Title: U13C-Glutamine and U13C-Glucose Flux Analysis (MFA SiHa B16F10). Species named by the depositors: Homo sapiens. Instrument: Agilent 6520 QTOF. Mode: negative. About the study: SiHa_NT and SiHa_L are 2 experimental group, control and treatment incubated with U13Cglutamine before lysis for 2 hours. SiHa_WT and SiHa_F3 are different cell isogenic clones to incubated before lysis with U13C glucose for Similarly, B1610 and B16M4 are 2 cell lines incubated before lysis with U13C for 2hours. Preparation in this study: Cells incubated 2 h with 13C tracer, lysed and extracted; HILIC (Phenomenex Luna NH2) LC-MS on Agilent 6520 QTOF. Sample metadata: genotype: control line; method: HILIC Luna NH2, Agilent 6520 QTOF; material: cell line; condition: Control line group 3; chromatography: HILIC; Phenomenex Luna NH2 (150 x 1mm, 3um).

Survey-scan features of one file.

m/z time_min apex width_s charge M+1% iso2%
176.981 32.42 1.1e3 92 - - -
177.041 32.45 1.8e3 56 - - -
465.150 32.47 1.4e3 8 - - -
334.143 32.47 1.1e3 87 - - -
791.561 32.48 1.1e3 52 - - -
406.159 32.50 2.1e3 107 - - -
465.161 32.53 2.1e3 24 - - -
285.045 32.55 1.7e3 44 - - -
274.881 32.58 1.0e3 80 - - -
352.854 32.65 1.2e3 13 - - -
233.046 32.68 2.1e3 213 - - -
293.888 32.68 1.1e3 14 - - -
816.576 32.70 1.3e3 46 - - -
345.094 32.75 1.1e3 40 - - -
274.053 32.75 1.0e3 4 - - -
249.031 32.80 2.4e3 48 - - -
754.574 32.80 1.9e3 135 - - -
194.937 32.83 2.9e3 136 - - -
465.154 32.85 1.4e3 11 - - -
306.076 32.85 1.2e3 21 - - -
214.912 32.85 1.0e3 33 - - -
291.101 32.90 1.1e3 14 - - -
326.031 32.93 1.2e3 30 - - -
176.929 32.93 1.1e3 68 - - -
304.058 32.95 1.1e3 12 - - -
306.071 33.00 1.2e3 6 - - -
249.033 33.03 2.0e3 20 - - -
755.574 33.05 1.1e3 91 - - -
253.021 33.08 1.6e3 11 - - -
819.583 33.13 1.3e3 43 - - -
306.074 33.13 1.0e3 20 - - -
716.524 33.15 1.4e3 58 - - -
192.070 33.15 1.1e3 48 - - -
352.858 33.20 1.2e3 14 - - -
272.101 33.21 1.0e3 92 - - -
177.039 33.30 1.9e3 9 - - -
234.921 33.30 1.8e3 9 - - -
235.178 33.31 1.2e3 6 - - -
332.269 33.33 1.3e3 135 - - -
325.028 33.35 2.0e3 20 - - -
209.068 33.35 1.1e3 42 - - -
334.145 33.35 1.1e3 15 - - -
249.030 33.38 2.2e3 33 - - -
442.135 33.40 1.2e3 45 - - -
352.856 33.40 1.1e3 97 - - -
742.539 33.41 1.7e3 68 1 50 -
291.096 33.41 1.1e3 14 - - -
177.042 33.46 1.8e3 11 - - -
318.147 33.46 1.0e3 59 - - -
253.020 33.50 1.4e3 12 - - -
263.009 33.51 2.6e3 24 - - -
266.150 33.55 1.4e3 85 - - -
270.879 33.55 1.3e3 10 - - -
465.158 33.56 1.7e3 43 - - -
270.883 33.63 1.5e3 42 - - -
874.623 33.63 1.0e3 11 - - -
332.272 33.65 1.3e3 17 - - -
844.604 33.71 1.1e3 27 1 64 -
306.072 33.76 1.2e3 32 - - -
192.069 33.78 1.1e3 41 - - -
389.308 33.80 1.4e3 72 - - -
255.233 33.81 2.9e3 273 - - -
338.896 33.83 1.4e3 39 - - -
214.914 33.86 1.0e3 65 - - -
177.040 33.95 1.7e3 48 - - -
326.030 33.95 1.6e3 84 - - -
844.621 33.96 1.1e3 21 - - -
253.018 34.01 1.5e3 25 - - -
261.055 34.03 1.3e3 19 - - -
249.035 34.05 2.3e3 4 - - -
285.096 34.06 3.0e3 6 - - -
235.181 34.18 1.6e3 62 - - -
272.102 34.20 1.1e3 43 - - -
249.031 34.21 2.3e3 31 - - -
253.017 34.21 1.4e3 9 - - -
192.905 34.23 1.2e3 6 - - -
193.056 34.26 1.6e3 5 - - -
700.520 34.26 1.2e3 70 1 49 -
253.020 34.31 1.4e3 27 - - -
263.008 34.36 2.6e3 33 - - -
174.058 34.36 1.1e3 14 - - -
286.101 34.38 1.1e3 13 - - -
754.573 34.38 1.0e3 28 - - -
465.159 34.50 1.4e3 27 - - -
274.052 34.50 1.0e3 79 - - -
176.929 34.55 1.1e3 89 - - -
327.026 34.55 1.0e3 40 - - -
249.028 34.56 2.2e3 11 - - -
334.142 34.58 1.0e3 46 - - -
519.109 34.73 1.0e3 35 - - -
209.065 34.78 1.0e3 13 - - -
286.103 34.80 1.0e3 26 - - -
